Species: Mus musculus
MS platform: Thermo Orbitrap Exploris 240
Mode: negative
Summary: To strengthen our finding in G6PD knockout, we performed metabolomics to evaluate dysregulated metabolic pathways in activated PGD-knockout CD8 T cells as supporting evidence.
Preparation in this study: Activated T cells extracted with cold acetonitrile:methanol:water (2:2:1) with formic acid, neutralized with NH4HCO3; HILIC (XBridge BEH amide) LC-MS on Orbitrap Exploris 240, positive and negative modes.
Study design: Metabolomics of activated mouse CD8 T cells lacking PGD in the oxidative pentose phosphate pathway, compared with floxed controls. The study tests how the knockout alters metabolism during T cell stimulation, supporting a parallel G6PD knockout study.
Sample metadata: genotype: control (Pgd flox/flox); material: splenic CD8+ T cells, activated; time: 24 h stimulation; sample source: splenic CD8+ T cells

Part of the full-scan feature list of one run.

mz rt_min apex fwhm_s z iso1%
695.333 7.00 8.7e4 21 - -
277.478 7.00 8.3e4 20 - -
837.009 7.00 7.2e4 14 3 96
413.979 7.00 6.4e4 23 - -
359.977 7.00 6.0e4 14 - -
252.037 7.00 5.4e4 16 - -
468.980 7.00 4.9e4 23 - -
140.980 7.00 4.9e4 21 - -
459.993 7.00 4.8e4 14 - -
427.653 7.00 4.8e4 11 - -
182.944 7.00 4.3e4 27 - -
426.987 7.00 3.9e4 8 - -
328.983 7.00 3.9e4 17 - -
541.496 7.00 3.8e4 18 - -
91.967 7.02 5.3e5 7 - -
117.019 7.02 1.5e5 20 - -
623.996 7.02 4.7e4 18 - -
697.330 7.02 4.1e4 13 - -
526.166 7.04 7.1e5 21 1 28
128.035 7.04 6.1e5 20 1 4
152.002 7.04 5.8e5 11 1 3
570.993 7.04 5.3e4 18 - -
92.928 7.09 5.7e5 26 - -
72.944 7.09 8.0e4 20 - -
142.975 7.09 7.1e4 5 - -
132.868 7.11 3.5e5 9 - -
141.017 7.11 2.7e5 6 - -
215.014 7.11 1.5e5 11 - -
200.932 7.11 1.4e5 24 - -
103.040 7.11 1.4e5 16 - -
198.934 7.11 9.6e4 24 - -
216.981 7.11 9.1e4 7 - -
202.929 7.11 7.0e4 19 - -
136.041 7.11 5.1e4 14 - -
171.832 7.14 4.5e5 6 - -
98.025 7.14 3.1e5 6 - -
130.996 7.14 1.8e5 13 - -
112.052 7.14 1.5e5 4 - -
562.143 7.14 1.5e5 14 1 28
168.836 7.14 1.4e5 6 1 11
172.830 7.14 1.2e5 4 - -
245.025 7.14 1.2e5 7 1 25
134.895 7.14 1.0e5 6 - -
198.954 7.14 4.1e4 24 - -
255.233 7.17 3.3e5 45 - -
330.919 7.17 1.2e5 6 1 20
122.976 7.17 1.1e5 5 - -
150.025 7.17 9.1e4 5 - -
164.840 7.17 8.5e4 6 - -
162.843 7.17 8.2e4 6 - -
276.978 7.17 7.5e4 5 - -
312.909 7.17 6.1e4 6 - -
108.902 7.17 5.6e4 9 - -
173.004 7.17 5.3e4 32 - -
300.040 7.17 4.8e4 9 - -
220.971 7.17 4.2e4 8 - -
124.991 7.17 3.6e4 13 - -
141.017 7.19 7.1e5 5 - -
134.866 7.19 6.9e5 22 - -
132.868 7.19 6.6e5 16 - -
112.052 7.19 6.4e5 5 1 3
94.981 7.19 6.3e5 7 - -
174.828 7.19 4.7e5 7 - -
216.981 7.19 4.7e5 7 1 5
245.025 7.19 4.3e5 17 1 7
208.935 7.19 4.3e5 17 - -
123.902 7.19 4.2e5 20 - -
173.829 7.19 3.7e5 7 - -
245.034 7.19 3.2e5 17 - -
197.808 7.19 2.6e5 7 - -
136.863 7.19 2.0e5 20 - -
279.039 7.19 2.0e5 10 1 13
250.982 7.19 2.0e5 16 - -
195.811 7.19 1.9e5 7 - -
210.932 7.19 1.8e5 10 - -
241.120 7.19 1.7e5 8 1 9
224.006 7.19 1.3e5 16 - -
199.805 7.19 1.1e5 7 - -
115.077 7.19 1.1e5 36 - -
150.887 7.19 1.1e5 5 - -
152.884 7.19 1.0e5 5 - -
217.021 7.19 9.9e4 19 - -
208.062 7.19 9.5e4 12 - -
136.892 7.19 9.4e4 7 - -
210.842 7.19 8.0e4 5 - -
223.029 7.19 6.9e4 5 - -
252.979 7.19 6.4e4 17 - -
228.028 7.19 5.8e4 19 - -
183.007 7.19 5.8e4 9 - -
162.839 7.19 5.7e4 7 - -
268.801 7.19 5.7e4 5 - -
212.033 7.19 4.9e4 16 - -
144.030 7.19 4.9e4 10 - -
160.842 7.19 4.8e4 7 - -
270.798 7.19 4.2e4 5 - -
194.046 7.19 4.1e4 8 - -
266.804 7.19 3.9e4 5 - -
293.029 7.19 3.9e4 20 - -
238.049 7.19 3.8e4 9 - -
464.302 7.19 3.6e4 12 1 27
